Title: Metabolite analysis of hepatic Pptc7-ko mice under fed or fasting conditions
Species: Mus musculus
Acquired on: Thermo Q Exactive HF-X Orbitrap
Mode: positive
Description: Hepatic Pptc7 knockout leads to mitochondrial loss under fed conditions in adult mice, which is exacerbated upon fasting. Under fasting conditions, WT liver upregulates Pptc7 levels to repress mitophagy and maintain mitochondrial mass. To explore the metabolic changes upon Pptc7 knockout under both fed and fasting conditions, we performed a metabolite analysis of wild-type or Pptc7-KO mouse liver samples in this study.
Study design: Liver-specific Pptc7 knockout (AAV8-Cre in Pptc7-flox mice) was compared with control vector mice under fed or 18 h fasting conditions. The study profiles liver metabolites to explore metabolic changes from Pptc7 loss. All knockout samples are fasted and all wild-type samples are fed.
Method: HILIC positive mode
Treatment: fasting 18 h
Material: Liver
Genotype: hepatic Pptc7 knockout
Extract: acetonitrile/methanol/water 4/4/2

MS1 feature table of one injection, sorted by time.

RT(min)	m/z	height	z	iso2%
7.21	134.096	3.1e5	-	-
7.21	99.081	3.0e5	-	-
7.21	892.694	3.0e5	1	-
7.21	316.321	2.7e5	-	-
7.21	480.309	2.6e5	-	-
7.21	210.160	2.5e5	-	-
7.22	102.092	3.3e6	1	-
7.22	111.092	1.9e6	-	-
7.22	158.154	1.9e6	1	-
7.22	123.941	6.9e5	-	-
7.22	169.133	4.9e5	-	-
7.22	146.154	3.5e5	-	-
7.22	87.092	3.4e5	-	-
7.22	184.144	3.4e5	-	-
7.22	174.185	2.7e5	-	-
7.22	221.170	2.4e5	-	-
7.23	194.139	1.4e6	-	-
7.23	502.278	1.3e6	1	-
7.23	454.389	1.1e6	1	-
7.23	137.107	8.5e5	-	-
7.23	450.359	6.5e5	1	-
7.23	151.123	5.9e5	-	-
7.23	176.128	5.7e5	-	-
7.23	154.097	5.5e5	-	-
7.23	110.097	5.2e5	-	-
7.23	441.332	3.8e5	1	-
7.23	99.092	3.1e5	-	-
7.23	114.092	3.0e5	-	-
7.23	893.559	3.0e5	1	-
7.23	330.336	2.8e5	-	-
7.23	736.542	2.7e5	-	-
7.23	482.405	2.6e5	-	-
7.23	234.077	2.6e5	-	-
7.23	233.971	2.5e5	-	-
7.24	124.087	3.3e6	1	-
7.24	107.967	2.5e6	-	-
7.24	452.373	1.2e6	1	-
7.24	132.102	9.3e5	-	-
7.24	180.149	5.3e5	-	-
7.24	197.165	5.3e5	-	-
7.24	100.113	4.9e5	-	-
7.24	277.922	4.5e5	-	-
7.24	463.328	3.2e5	-	-
7.24	202.180	2.8e5	-	-
7.24	478.293	2.7e5	-	-
7.24	362.899	2.4e5	-	-
7.25	104.107	2.5e6	1	-
7.25	165.139	2.0e6	1	-
7.25	74.097	1.7e6	-	-
7.25	177.139	1.1e6	-	-
7.25	115.087	8.2e5	-	-
7.25	148.112	6.6e5	-	-
7.25	150.095	5.5e5	-	-
7.25	101.071	5.2e5	-	-
7.25	127.087	3.5e5	-	-
7.25	85.077	3.4e5	-	-
7.25	163.123	3.4e5	-	-
7.25	109.076	3.0e5	-	-
7.25	113.108	2.7e5	-	-
7.25	73.077	2.6e5	-	-
7.26	148.993	1.8e6	-	-
7.26	454.292	7.0e5	-	-
7.26	192.944	6.7e5	-	-
7.26	208.918	3.9e5	-	-
7.26	197.981	2.5e5	-	-
7.27	428.374	1.1e6	1	-
7.27	102.034	5.7e5	-	-
7.27	94.046	3.2e5	-	-
7.27	293.896	2.9e5	-	-
7.27	221.132	2.6e5	-	-
7.29	144.138	2.1e6	1	-
7.29	722.510	1.8e6	-	-
7.29	172.094	8.7e5	-	-
7.29	236.176	8.6e5	-	-
7.29	253.239	7.4e5	-	-
7.29	155.118	5.2e5	-	-
7.29	126.128	2.7e5	-	-
7.29	182.165	2.7e5	-	-
7.30	473.265	5.8e5	1	-
7.30	351.986	2.8e5	-	-
7.31	156.113	1.8e6	1	-
7.31	216.121	9.6e5	-	-
7.31	267.009	8.5e5	-	-
7.31	170.129	5.8e5	-	-
7.31	234.196	3.1e5	-	-
7.31	211.996	2.6e5	-	-
7.31	202.974	2.4e5	-	-
7.31	209.052	2.4e5	-	-
7.32	170.970	6.7e5	-	-
7.32	194.165	5.1e5	-	-
7.32	723.513	5.0e5	-	-
7.32	160.108	4.4e5	-	-
7.33	412.342	6.5e5	1	-
7.33	860.615	6.0e5	1	-
7.33	414.358	6.0e5	-	-
7.33	790.574	5.7e5	-	-
7.33	848.614	2.6e5	1	-
7.34	852.550	1.0e6	1	-
7.34	447.329	8.0e5	-	-
7.34	818.604	5.9e5	1	-
7.34	870.541	5.4e5	1	-
7.34	941.557	4.0e5	-	-
7.35	820.583	2.2e6	1	14
7.35	766.574	1.0e6	1	-
7.35	872.557	9.0e5	1	-
7.35	842.565	6.1e5	-	-
7.35	831.067	5.3e5	-	-
7.35	824.617	5.0e5	-	-
7.35	917.557	3.1e5	-	-
7.35	841.558	2.5e5	-	-
7.36	913.528	1.5e6	1	-
7.36	794.605	1.3e6	1	-
7.36	910.553	1.1e6	1	-
7.36	848.554	1.0e6	1	-
7.36	826.534	1.0e6	1	-
7.36	816.549	8.5e5	2	-
7.36	864.620	7.4e5	1	-
7.36	422.761	6.7e5	2	-
7.36	829.053	6.6e5	1	-
7.36	888.562	6.0e5	-	-
7.36	819.569	5.6e5	-	-
7.36	904.536	5.2e5	1	-
7.36	923.508	4.5e5	1	-
7.36	929.503	3.2e5	-	-
7.36	418.293	2.5e5	-	-
7.36	820.071	2.5e5	-	-
7.36	837.545	2.4e5	-	-
7.37	796.583	1.9e6	1	-
7.37	386.326	7.8e5	1	-
7.37	792.589	7.5e5	1	-
7.37	808.051	4.5e5	-	-
7.37	813.544	3.8e5	1	-
7.38	410.762	5.9e5	2	-
7.38	783.985	4.2e5	-	-
7.39	802.535	2.4e6	1	-
7.39	335.269	2.4e6	1	-
7.39	792.553	1.6e6	-	-
7.39	813.615	1.5e6	1	-
7.39	768.589	1.1e6	1	-
7.39	768.553	1.1e6	-	-
7.39	886.553	9.7e5	1	-
7.39	889.526	9.6e5	1	-
7.39	805.052	8.4e5	1	-
7.39	840.619	6.8e5	1	-
7.39	793.054	6.1e5	-	-
7.39	880.536	6.1e5	-	-
7.39	891.541	4.2e5	-	-
7.39	899.507	3.2e5	-	-
7.40	800.616	7.5e5	-	-
7.40	798.598	4.1e5	-	-
7.40	818.507	2.9e5	-	-
7.41	824.554	1.2e6	1	-
7.42	770.568	2.3e6	1	-
7.42	794.566	1.5e6	1	-
7.42	793.557	1.3e6	-	-
7.42	794.506	8.4e5	1	-
7.42	795.066	6.3e5	2	-
7.42	794.060	5.5e5	-	-
7.42	890.582	3.8e5	-	-
7.42	776.519	3.2e5	-	-
7.42	792.056	2.7e5	-	-
7.43	184.073	1.6e6	-	-
7.43	757.209	4.8e5	-	-
7.43	753.481	4.8e5	-	-
7.43	881.502	4.2e5	1	-
7.43	759.917	3.2e5	-	-
7.44	862.553	2.5e6	1	26
7.44	781.052	2.1e6	1	14
7.44	816.621	1.9e6	1	-
7.44	398.762	1.5e6	2	-
7.44	746.568	1.3e6	1	-
7.44	856.539	1.2e6	1	-
7.44	769.558	9.9e5	2	-
7.44	840.561	9.4e5	1	-
7.44	777.542	8.8e5	2	-
7.44	771.062	5.9e5	-	-
7.44	787.027	4.7e5	-	-
7.44	878.525	4.5e5	-	-
7.44	779.050	3.1e5	-	-
7.44	729.525	2.5e5	-	-
7.44	414.215	2.4e5	-	-
7.45	744.554	2.9e6	1	-
7.45	865.528	1.8e6	1	-
7.45	875.508	9.6e5	1	-
7.45	766.534	6.4e5	1	-
7.45	124.024	4.7e5	-	-
7.45	774.564	4.7e5	-	-
7.45	957.513	4.4e5	-	-
7.45	938.540	3.9e5	-	-
7.45	944.556	3.1e5	-	-
7.45	746.605	3.0e5	-	-
7.45	868.541	2.9e5	-	-
7.45	249.001	2.6e5	-	-
7.45	462.298	2.4e5	-	-
7.46	140.002	2.3e6	-	-
7.46	754.538	2.0e6	1	-
7.46	423.329	1.5e6	-	-
7.46	752.521	1.1e6	1	-
7.46	225.029	8.6e5	-	-
7.46	158.972	7.0e5	-	-
